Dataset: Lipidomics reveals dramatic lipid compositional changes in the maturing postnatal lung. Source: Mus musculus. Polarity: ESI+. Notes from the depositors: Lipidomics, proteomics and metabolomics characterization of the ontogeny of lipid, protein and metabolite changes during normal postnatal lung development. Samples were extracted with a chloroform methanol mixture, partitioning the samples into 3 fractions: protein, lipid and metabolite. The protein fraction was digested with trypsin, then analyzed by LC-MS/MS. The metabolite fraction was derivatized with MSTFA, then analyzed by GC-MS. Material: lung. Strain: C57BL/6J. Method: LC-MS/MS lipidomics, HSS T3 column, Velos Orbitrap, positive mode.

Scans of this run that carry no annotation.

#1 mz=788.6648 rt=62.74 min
mass,Relative
184.024,1.00
184.989,0.13
603.619,0.01
647.641,0.14
770.629,0.18

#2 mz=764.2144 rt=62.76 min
mass,Relative
149.044,0.05
151.040,0.05
184.072,1.00
185.076,0.15
283.047,0.04
299.060,0.04
300.062,0.03
301.057,0.10
302.058,0.04
303.055,0.04
357.066,0.04
361.024,0.05
362.023,0.03
363.023,0.04
417.033,0.04
418.031,0.03
419.030,0.06
433.084,0.03

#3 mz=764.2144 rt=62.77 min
mass,Relative
183.988,1.00
184.997,0.17
280.996,0.16
282.050,0.15
282.977,0.43
283.976,0.31
284.965,0.24
430.997,0.14
432.023,0.15
433.038,0.28
434.107,0.11
505.073,0.17
506.033,0.16
507.056,0.45
508.093,0.26
509.070,0.26
623.457,0.11
640.612,0.19

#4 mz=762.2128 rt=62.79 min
mass,Relative
149.044,0.13
151.040,0.03
167.055,0.04
184.072,1.00
221.083,0.05
223.078,0.04
225.041,0.04
281.049,0.06
283.047,0.06
299.060,0.10
300.060,0.06
301.057,0.13
343.013,0.04
357.065,0.05
359.027,0.05
360.026,0.04
361.024,0.08
417.032,0.05

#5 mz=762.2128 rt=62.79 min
mass,Relative
183.983,1.00
280.980,0.64
282.004,0.37
282.979,0.82
284.034,0.20
284.991,0.21
300.878,0.11
342.984,0.15
357.078,0.16
416.967,0.10
430.052,0.19
431.016,0.53
432.049,0.29
433.122,0.28
504.029,0.16
505.102,0.70
506.035,0.46
507.115,0.90

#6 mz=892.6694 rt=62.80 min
mass,Relative
184.008,1.00
185.061,0.13
261.996,0.02
526.416,0.02
578.531,0.01
588.467,0.02
606.544,0.03
607.440,0.02
708.619,0.19
811.687,0.04
816.180,0.03
833.736,0.02
835.720,0.02
875.693,0.05

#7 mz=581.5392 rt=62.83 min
mass,Relative
123.135,0.04
137.061,0.05
151.178,0.03
165.125,0.03
221.119,0.03
222.162,0.03
239.193,0.28
240.168,0.25
241.150,0.10
249.272,0.03
250.199,0.05
257.264,0.05
267.286,0.14
268.193,0.22
269.204,0.11
313.209,0.73
313.997,0.04
563.611,1.00

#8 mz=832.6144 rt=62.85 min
mass,Relative
184.004,0.07
184.995,0.01
350.365,0.01
385.260,0.25
448.337,1.00
449.053,0.04
691.650,0.02
773.622,0.03
789.611,0.04
802.968,0.02
803.686,0.01
814.638,0.15

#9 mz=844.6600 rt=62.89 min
mass,Relative
183.988,1.00
185.000,0.23
185.988,0.08
506.375,0.01
579.462,0.01
580.589,0.02
659.568,0.23
661.611,0.05
682.750,0.06
784.946,0.03
785.703,0.08
826.750,0.05
827.698,0.01

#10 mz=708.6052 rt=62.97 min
mass,Relative
184.019,0.07
185.072,0.02
409.319,0.14
410.329,0.26
411.287,0.25
435.351,0.17
436.336,0.45
437.348,0.40
438.349,0.03
439.427,0.03
573.542,0.09
574.492,0.37
575.495,1.00
576.488,0.02
663.423,0.06
673.620,0.10
690.630,0.09
691.577,0.64

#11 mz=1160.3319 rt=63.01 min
mass,Relative
281.062,0.18
326.908,0.05
341.137,0.21
342.047,0.13
355.015,0.48
356.089,0.18
429.120,0.47
430.159,0.39
503.197,0.27
504.127,0.11
576.984,0.05
651.101,0.09
833.729,0.05
874.193,0.06
1096.156,0.07
1110.785,0.07
1112.250,1.00
1126.301,0.47

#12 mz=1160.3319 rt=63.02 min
mass,Relative
267.046,0.06
280.947,0.22
325.013,0.06
340.982,0.28
355.126,0.88
369.161,0.07
371.186,0.11
429.061,0.93
445.102,0.10
503.071,0.36
518.990,0.03
577.118,0.11
799.225,0.03
872.975,0.07
889.218,0.05
1110.652,0.07
1111.274,1.00
1125.225,0.24

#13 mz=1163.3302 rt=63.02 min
mass,Relative
282.089,0.11
341.042,0.14
343.041,0.11
355.117,0.31
356.042,0.32
357.184,0.23
429.069,0.44
430.126,0.37
431.122,0.34
432.139,0.12
446.228,0.12
503.239,0.11
505.134,0.09
506.266,0.12
876.156,0.10
1113.485,0.25
1114.345,1.00
1128.352,0.43

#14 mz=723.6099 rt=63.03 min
mass,Relative
184.071,0.27
185.035,0.25
186.059,0.15
383.383,0.15
437.513,0.26
439.301,0.25
447.006,0.15
551.497,0.15
575.656,0.36
590.590,0.50
599.570,0.16
649.614,0.23
659.683,0.38
661.611,0.27
663.482,1.00
688.687,0.20
705.818,0.52
706.640,0.37

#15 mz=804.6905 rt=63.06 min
mass,Relative
98.984,0.01
104.107,0.01
124.999,0.04
184.072,1.00
185.076,0.27
186.076,0.19
187.080,0.02

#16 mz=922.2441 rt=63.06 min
mass,Relative
149.044,0.01
163.059,0.02
184.072,0.01
223.062,0.04
224.062,0.01
225.045,0.02
237.078,1.00
238.078,0.25
239.074,0.20
299.060,0.01
311.096,0.06
312.097,0.01
313.092,0.02
355.066,0.02
356.065,0.01
357.063,0.01
359.025,0.02

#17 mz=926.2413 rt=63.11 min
mass,Relative
163.059,0.02
223.062,0.05
224.062,0.02
225.059,0.02
237.078,1.00
238.078,0.42
239.074,0.46
240.075,0.08
241.071,0.03
311.097,0.04
312.097,0.02
313.094,0.04
328.020,0.01
355.068,0.01
357.064,0.02
360.029,0.02
361.025,0.02
533.401,0.01

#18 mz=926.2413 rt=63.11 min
mass,Relative
207.001,0.08
236.975,1.00
238.105,0.62
238.974,0.62
239.928,0.14
283.051,0.07
311.063,0.12
313.137,0.10
357.109,0.11
370.993,0.08
373.070,0.08
429.073,0.09
431.104,0.15
446.112,0.07
447.118,0.09
461.079,0.06
609.188,0.10
893.936,0.08

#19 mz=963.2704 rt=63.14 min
mass,Relative
367.284,0.20
384.223,0.17
499.895,0.24
551.689,0.22
556.276,0.15
575.779,0.30
601.609,0.33
681.653,0.20
762.708,0.26
824.923,0.21
864.726,0.18
899.687,0.21
904.805,0.33
919.967,0.24
927.963,0.35
935.593,0.23
944.895,0.31
945.936,1.00

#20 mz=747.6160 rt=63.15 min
mass,Relative
184.026,1.00
184.943,0.14
379.317,0.02
411.407,0.01
430.332,0.03
431.403,0.08
478.468,0.02
491.466,0.04
507.495,0.02
508.502,0.01
564.437,0.01
577.507,0.01
605.653,0.02
606.606,0.53
687.575,0.03
688.562,0.02
729.641,0.09
730.674,0.03

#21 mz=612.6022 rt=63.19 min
mass,Relative
247.242,0.01
264.199,1.00
264.960,0.05
366.336,0.05
595.525,0.02

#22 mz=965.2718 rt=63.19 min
mass,Relative
326.366,0.20
371.297,0.30
514.581,0.12
562.341,0.44
605.353,0.13
607.365,0.46
624.594,0.20
725.047,0.19
767.415,0.31
786.159,0.24
824.888,0.23
833.826,0.42
862.963,0.24
889.657,0.14
904.585,0.19
905.675,1.00
930.757,0.15
948.071,0.61

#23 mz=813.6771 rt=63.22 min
mass,Relative
184.015,1.00
184.974,0.14
629.666,0.01
673.775,0.02
795.710,0.03
796.696,0.21

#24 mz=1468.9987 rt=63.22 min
mass,Relative
356.184,0.18
648.711,0.05
707.713,0.38
721.811,0.29
734.654,0.82
735.620,1.00
749.628,0.18
824.172,0.11
852.380,0.12
869.324,0.06
877.611,0.63
896.464,0.09
1027.995,0.17

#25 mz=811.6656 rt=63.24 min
mass,Relative
184.021,0.63
185.081,0.01
390.331,0.03
391.340,0.02
421.319,0.01
422.348,0.01
450.362,0.01
627.496,0.01
628.608,0.02
669.770,0.14
670.630,1.00
671.469,0.02
751.488,0.13
752.596,0.31
793.739,0.14

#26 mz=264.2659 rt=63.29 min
mass,Relative
81.097,0.07
82.058,0.13
95.131,0.06
109.109,0.08
116.117,0.05
123.159,0.08
134.984,0.26
149.043,0.09
178.132,0.38
192.085,0.07
204.181,1.00
205.074,0.08
205.949,0.13
207.258,0.11
208.156,0.06
233.173,0.06
246.180,0.31
247.224,0.39

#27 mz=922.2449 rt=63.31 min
mass,Relative
207.013,0.08
237.018,1.00
237.880,0.03
266.930,0.03
280.977,0.06
310.992,0.18
340.973,0.08
355.063,0.12
371.119,0.13
385.159,0.07
429.065,0.13
445.044,0.11
459.126,0.06
503.153,0.05
519.214,0.02
533.060,0.05
607.188,0.03
890.274,0.03

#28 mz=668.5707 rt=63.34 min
mass,Relative
95.085,0.05
97.101,0.03
109.101,0.04
111.116,0.02
237.220,0.08
239.234,0.03
265.251,0.03
341.306,0.02
369.297,0.32
381.296,0.08
383.308,0.02
395.313,1.00
397.328,0.75
409.329,0.09
423.344,0.38
535.468,0.04
549.484,0.91
563.498,0.05

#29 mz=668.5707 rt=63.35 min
mass,Relative
341.318,0.03
342.274,0.05
343.249,0.04
366.286,0.03
367.239,0.03
369.249,0.20
381.301,0.07
395.274,0.73
397.286,0.45
409.348,0.04
423.328,0.27
535.516,0.06
549.461,1.00
550.291,0.02
563.485,0.07
633.591,0.15
650.605,0.04
651.543,0.22

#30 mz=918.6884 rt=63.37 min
mass,Relative
183.999,0.21
547.563,0.09
552.401,0.13
585.329,0.10
586.534,0.11
604.436,0.32
606.480,0.24
637.425,0.09
638.504,0.13
731.625,0.09
733.704,1.00
735.654,0.14
858.725,0.09
859.675,0.09
900.313,0.24
900.929,0.31
901.809,0.13
918.700,0.88

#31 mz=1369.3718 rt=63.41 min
mass,Relative
281.034,0.08
341.161,0.08
355.041,0.09
429.165,0.10
504.171,0.06
601.600,0.13
755.651,0.04
761.458,0.18
805.517,0.10
848.530,0.10
849.580,0.01
995.876,0.07
1238.251,0.04
1324.077,0.10
1334.145,1.00
1339.473,0.04
1351.406,0.05

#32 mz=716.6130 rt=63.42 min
mass,Relative
183.994,0.05
313.243,0.03
341.254,0.09
369.328,0.12
387.345,0.07
395.315,0.15
415.368,0.03
526.545,0.05
544.552,0.03
575.487,0.20
599.519,0.08
600.549,0.46
618.455,0.03
632.533,0.02
681.591,0.16
698.593,0.18
699.593,1.00
700.372,0.02

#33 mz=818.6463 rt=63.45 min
mass,Relative
183.985,1.00
184.975,0.20
185.977,0.08
677.599,0.01
758.583,0.08
759.588,0.10
775.568,0.01
789.375,0.02
799.813,0.02
800.655,0.04

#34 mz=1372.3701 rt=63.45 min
mass,Relative
355.156,0.25
357.125,0.26
371.112,0.30
429.944,0.15
432.123,0.11
503.029,0.13
562.535,0.20
582.413,0.18
585.737,0.25
757.848,0.19
786.751,0.15
822.438,0.14
1207.217,0.22
1312.069,0.33
1321.408,0.50
1335.402,0.31
1337.088,1.00
1372.372,0.14

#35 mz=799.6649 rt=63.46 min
mass,Relative
183.983,1.00
185.015,0.02
463.389,0.01
469.372,0.01
543.505,0.02
658.641,0.14
701.774,0.01
739.816,0.01
740.582,0.04
741.533,0.01
757.545,0.01
781.692,0.25

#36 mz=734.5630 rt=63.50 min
mass,Relative
183.969,1.00
184.806,0.03
434.276,0.01
435.377,0.03
436.331,0.07
437.332,0.06
438.317,0.01
478.299,0.01
496.488,0.02
593.556,0.14
600.526,0.05
601.502,0.12
699.608,0.02
717.580,0.34

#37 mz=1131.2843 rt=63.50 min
mass,Relative
250.969,0.17
267.006,0.27
281.022,0.23
324.977,0.21
341.047,0.53
343.016,0.21
355.050,1.00
356.128,0.43
357.108,0.64
371.062,0.86
372.094,0.51
373.151,0.41
429.135,0.44
430.008,0.41
431.210,0.18
445.210,0.61
446.169,0.27
447.116,0.51

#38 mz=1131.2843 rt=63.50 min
mass,Relative
250.971,0.13
266.997,0.33
267.913,0.11
281.076,0.33
282.056,0.16
325.065,0.21
340.972,0.41
341.919,0.28
355.006,0.88
356.130,0.48
371.076,1.00
372.095,0.50
429.042,0.51
430.156,0.35
445.092,0.76
446.075,0.37
503.174,0.18
520.187,0.16

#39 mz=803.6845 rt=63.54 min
mass,Relative
184.014,1.00
184.994,0.28
186.012,0.11
662.724,0.02
744.683,0.02
785.646,0.31

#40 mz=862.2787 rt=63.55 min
mass,Relative
183.994,0.04
207.006,0.10
237.009,1.00
266.986,0.03
311.012,0.17
340.967,0.04
354.987,0.11
371.051,0.10
385.060,0.06
428.984,0.05
445.045,0.08
459.096,0.08
519.162,0.03
533.126,0.04
607.206,0.04
755.251,0.04
802.600,0.08
803.604,0.09

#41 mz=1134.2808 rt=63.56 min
mass,Relative
283.048,0.30
327.049,0.45
340.982,0.58
342.041,0.38
355.063,0.87
356.118,0.92
357.067,0.81
371.083,1.00
372.105,0.34
373.082,0.90
429.073,0.43
430.119,0.50
431.067,0.64
444.976,0.58
446.067,0.39
447.178,0.95
448.179,0.57
1116.549,0.40

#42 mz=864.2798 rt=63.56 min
mass,Relative
184.054,0.08
207.070,0.09
207.980,0.07
237.035,0.94
238.019,0.28
239.020,0.29
311.066,0.10
312.070,0.05
371.145,0.08
373.063,0.07
385.126,0.05
445.196,0.05
447.166,0.05
609.226,0.06
681.606,0.17
723.632,0.79
804.600,0.11
805.597,1.00

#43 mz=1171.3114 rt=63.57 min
mass,Relative
334.344,0.17
516.346,0.17
523.188,0.24
544.607,0.25
565.318,0.17
569.513,0.27
625.620,0.23
808.862,0.19
815.892,0.29
861.905,0.38
867.812,0.18
919.770,0.16
1074.646,0.22
1112.076,0.29
1112.885,1.00
1150.245,0.49
1152.886,0.70
1154.273,0.42

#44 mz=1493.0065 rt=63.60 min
mass,Relative
678.645,0.34
692.553,0.26
706.554,0.43
719.524,0.26
720.447,0.38
735.568,0.46
747.614,0.45
748.772,0.23
759.023,0.75
759.739,0.46
760.498,0.38
761.734,1.00
818.583,0.22
889.609,0.33
915.687,0.21
942.625,0.44
1126.182,0.25
1212.729,0.31

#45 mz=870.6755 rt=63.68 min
mass,Relative
184.000,1.00
185.030,0.23
186.028,0.07
504.502,0.01
590.473,0.01
605.573,0.02
606.435,0.02
607.515,0.01
608.468,0.01
685.699,0.28
686.757,0.01
687.655,0.02
729.737,0.02
811.608,0.06
852.163,0.02
852.843,0.03
853.785,0.02

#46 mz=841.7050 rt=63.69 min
mass,Relative
184.028,1.00
185.145,0.04
504.586,0.01
562.600,0.03
585.621,0.01
587.567,0.02
655.619,0.01
656.679,0.13
700.055,0.02
700.764,0.03
702.443,0.01
782.715,0.06
820.928,0.02
823.789,0.27

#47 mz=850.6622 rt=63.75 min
mass,Relative
184.024,0.69
554.414,0.01
579.457,0.02
582.503,0.02
666.675,0.02
667.724,0.05
709.012,0.01
709.624,0.51
710.554,0.01
727.686,0.02
790.658,0.18
791.623,1.00
792.565,0.02
807.576,0.21
832.702,0.03

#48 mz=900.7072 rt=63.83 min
mass,Relative
183.981,0.41
579.531,0.09
599.450,0.14
601.457,0.17
603.497,0.19
605.550,0.10
715.680,0.09
717.606,0.12
759.678,0.44
781.633,0.08
840.758,0.17
841.574,0.51
842.658,1.00
856.643,0.10
857.584,0.87
858.702,0.20
882.634,0.90
883.668,0.40

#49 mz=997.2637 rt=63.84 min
mass,Relative
123.059,0.02
139.110,0.02
184.072,0.23
223.063,0.08
225.043,0.03
233.743,0.02
237.078,1.00
238.079,0.22
239.075,0.15
359.026,0.04
387.449,0.02
533.604,0.02
559.487,0.03
573.737,0.02
604.120,0.03
880.006,0.03
900.560,0.02
961.305,0.02

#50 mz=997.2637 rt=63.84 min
mass,Relative
237.034,1.00
238.017,0.24
239.048,0.27
311.101,0.09
355.178,0.08
367.261,0.06
371.053,0.09
385.212,0.06
429.098,0.07
445.241,0.06
459.207,0.07
535.115,0.07
607.106,0.05
609.221,0.10
814.926,0.11
815.721,0.87
966.406,0.07
979.839,0.05

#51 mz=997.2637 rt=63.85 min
mass,Relative
206.984,0.06
237.025,1.00
237.984,0.42
281.088,0.07
311.129,0.10
312.173,0.06
355.058,0.07
371.198,0.14
386.262,0.06
429.027,0.09
430.128,0.09
445.159,0.09
459.225,0.05
503.200,0.06
534.234,0.05
607.161,0.10
682.241,0.06
813.861,0.13

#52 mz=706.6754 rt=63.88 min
mass,Relative
183.983,1.00
243.133,0.06
261.126,0.11
405.226,0.36
407.304,0.26
409.261,0.25
411.295,0.51
433.323,0.06
549.581,0.04
573.592,0.04
575.646,0.07
601.496,0.62
603.638,0.07
630.618,0.04
648.662,0.05
671.542,0.12
688.668,0.04
689.571,0.61

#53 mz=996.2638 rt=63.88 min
mass,Relative
237.084,1.00
267.008,0.04
281.060,0.09
311.102,0.18
341.069,0.02
355.092,0.22
371.143,0.10
385.062,0.07
386.327,0.07
429.155,0.15
445.144,0.06
459.206,0.06
503.190,0.04
533.121,0.04
607.287,0.04
813.784,0.08
964.394,0.03
977.901,0.04

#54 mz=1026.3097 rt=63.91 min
mass,Relative
140.895,0.02
152.962,0.02
164.105,0.03
178.851,0.03
223.061,0.05
237.078,1.00
238.078,0.24
239.074,0.14
255.314,0.02
311.094,0.06
465.853,0.03
523.075,0.03
669.115,0.02
785.823,0.03

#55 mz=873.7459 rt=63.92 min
mass,Relative
184.057,0.23
452.355,0.06
489.443,0.06
591.693,0.06
599.580,0.09
672.594,0.07
687.653,0.08
688.741,0.70
689.747,0.05
704.871,0.06
711.785,0.05
734.020,0.09
814.693,1.00
815.679,0.46
816.605,0.08
831.602,0.15
855.747,0.39
856.562,0.15

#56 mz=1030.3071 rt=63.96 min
mass,Relative
129.014,0.07
171.167,0.05
196.981,0.06
237.077,1.00
238.078,0.33
239.074,0.38
385.175,0.05
406.108,0.06
429.269,0.05
447.500,0.06
508.209,0.05
679.772,0.06
687.608,0.05
703.489,0.06
739.511,0.06
957.007,0.07
993.311,0.05
1007.924,0.06

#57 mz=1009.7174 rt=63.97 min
mass,Relative
372.442,0.29
396.343,0.10
400.283,0.10
460.041,0.10
609.181,0.10
627.712,0.24
647.560,0.11
724.716,0.10
727.960,0.10
825.419,0.11
826.820,1.00
868.753,0.43
890.688,0.14
932.836,0.11
963.943,0.12
973.742,0.12
980.569,0.14
991.987,0.81

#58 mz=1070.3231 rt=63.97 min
mass,Relative
250.886,0.13
267.038,0.29
280.997,0.50
285.078,0.05
325.068,0.24
340.970,0.82
355.055,0.98
371.060,0.77
415.029,0.06
429.065,0.87
443.310,0.08
445.146,1.00
472.354,0.05
503.088,0.20
519.032,0.22
708.529,0.06
832.767,0.08
1051.982,0.06

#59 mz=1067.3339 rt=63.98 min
mass,Relative
368.320,0.24
417.311,0.28
432.181,0.32
443.861,0.26
457.219,0.36
458.467,0.27
460.810,0.29
510.402,0.17
725.766,0.25
744.360,0.21
766.716,0.21
842.801,1.00
883.674,0.22
884.775,0.28
996.534,0.21
1007.829,0.21
1008.810,0.18
1049.861,0.21

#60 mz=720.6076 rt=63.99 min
mass,Relative
95.085,0.06
97.101,0.02
109.101,0.04
121.101,0.03
123.116,0.03
124.999,0.02
135.116,0.02
149.131,0.02
159.101,0.01
184.072,1.00
185.075,0.03
186.077,0.01
263.235,0.04
265.251,0.04
421.329,0.31
423.344,0.30
435.344,0.02
601.515,0.20

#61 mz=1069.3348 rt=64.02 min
mass,Relative
280.193,1.00
295.122,0.15
305.300,0.36
308.237,0.43
319.271,0.64
392.021,0.25
461.361,0.62
547.370,0.36
594.453,0.60
637.395,0.61
996.905,0.94
1023.173,0.53
1026.075,0.42

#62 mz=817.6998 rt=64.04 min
mass,Relative
184.047,1.00
185.038,0.23
186.010,0.08
798.924,0.03
799.719,0.22
800.705,0.01

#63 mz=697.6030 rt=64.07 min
mass,Relative
311.314,0.30
312.303,0.26
397.411,0.07
398.415,0.09
399.298,0.16
400.369,0.09
408.199,0.06
409.444,0.11
411.431,0.17
423.424,0.12
573.586,0.21
578.634,0.06
591.616,0.06
592.589,0.13
599.661,0.06
678.762,0.08
679.642,1.00
680.595,0.10

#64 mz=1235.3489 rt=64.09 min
mass,Relative
355.036,0.12
589.505,0.15
632.921,0.22
713.633,0.10
798.615,0.35
828.435,0.93
829.589,0.48
834.801,1.00
835.626,0.49
919.802,0.59
926.394,0.16
947.633,0.16
963.648,0.29
964.836,0.11
965.764,0.18
1187.285,0.38
1201.511,0.15
1218.088,0.19

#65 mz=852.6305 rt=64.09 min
mass,Relative
91.054,0.01
95.085,0.02
104.106,0.01
109.101,0.01
119.085,0.02
124.999,0.03
184.072,1.00
203.178,0.02
425.396,0.11
711.624,0.10

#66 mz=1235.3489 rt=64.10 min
mass,Relative
608.466,0.04
633.562,0.07
798.343,0.27
799.069,0.12
805.698,0.06
827.566,1.00
828.504,0.19
835.133,0.15
918.452,0.18
919.130,0.39
919.817,0.08
921.299,0.03
926.831,0.05
1074.139,0.05
1185.992,0.09
1186.666,0.03
1191.421,0.07
1200.376,0.05

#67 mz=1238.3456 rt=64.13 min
mass,Relative
325.027,0.07
505.199,0.03
725.903,0.10
830.023,1.00
1178.824,0.47
1188.863,0.09
1203.241,0.15

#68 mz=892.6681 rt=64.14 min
mass,Relative
183.970,1.00
281.086,0.03
340.986,0.03
355.035,0.04
414.993,0.03
429.103,0.06
503.120,0.06
562.488,0.03
580.322,0.03
637.018,0.09
638.063,0.03
707.529,0.16
709.628,0.10
751.601,0.05
832.544,0.09
833.588,0.30
849.761,0.03
874.720,0.10

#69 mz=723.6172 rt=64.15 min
mass,Relative
184.039,0.11
365.336,0.19
408.329,0.10
409.300,0.12
422.362,0.13
423.327,0.43
424.411,0.40
425.366,0.32
426.377,0.33
439.247,0.42
506.537,0.11
599.461,0.26
603.474,0.48
604.584,0.85
618.617,0.17
688.706,0.19
705.611,0.18
706.629,1.00

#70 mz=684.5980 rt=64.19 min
mass,Relative
383.343,0.05
384.340,0.12
385.314,0.09
409.345,0.17
410.334,0.41
411.330,0.51
412.324,0.28
413.347,0.19
429.143,0.04
437.362,0.06
438.378,0.16
439.352,0.16
549.476,0.08
550.526,0.35
551.501,1.00
552.350,0.02
579.541,0.05
667.591,0.17

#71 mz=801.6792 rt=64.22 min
mass,Relative
183.999,0.68
185.064,0.09
661.621,1.00
662.493,0.02
783.682,0.01
784.685,0.14
785.637,0.01

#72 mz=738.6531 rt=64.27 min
mass,Relative
100.112,1.00
184.072,0.12
185.077,0.03
186.075,0.03
252.033,0.02
260.083,0.02
264.267,0.37
280.231,0.02
316.253,0.02
322.057,0.02
518.418,0.03
614.618,0.08
617.043,0.02
658.951,0.02
738.645,0.05

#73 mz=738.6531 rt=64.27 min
mass,Relative
184.044,0.08
186.021,0.04
264.274,0.24
378.262,0.06
383.361,0.04
451.481,0.03
481.341,0.02
482.431,0.03
551.473,0.05
552.488,0.03
597.518,0.05
608.498,0.03
614.651,1.00
615.816,0.06
703.603,0.07
710.148,0.03
720.615,0.02
729.174,0.11

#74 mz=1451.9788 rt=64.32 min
mass,Relative
587.655,0.38
718.791,0.37
721.782,0.54
734.805,0.55
747.535,0.24
816.877,0.89
832.899,0.27
877.340,0.57
918.750,1.00
1393.269,0.59
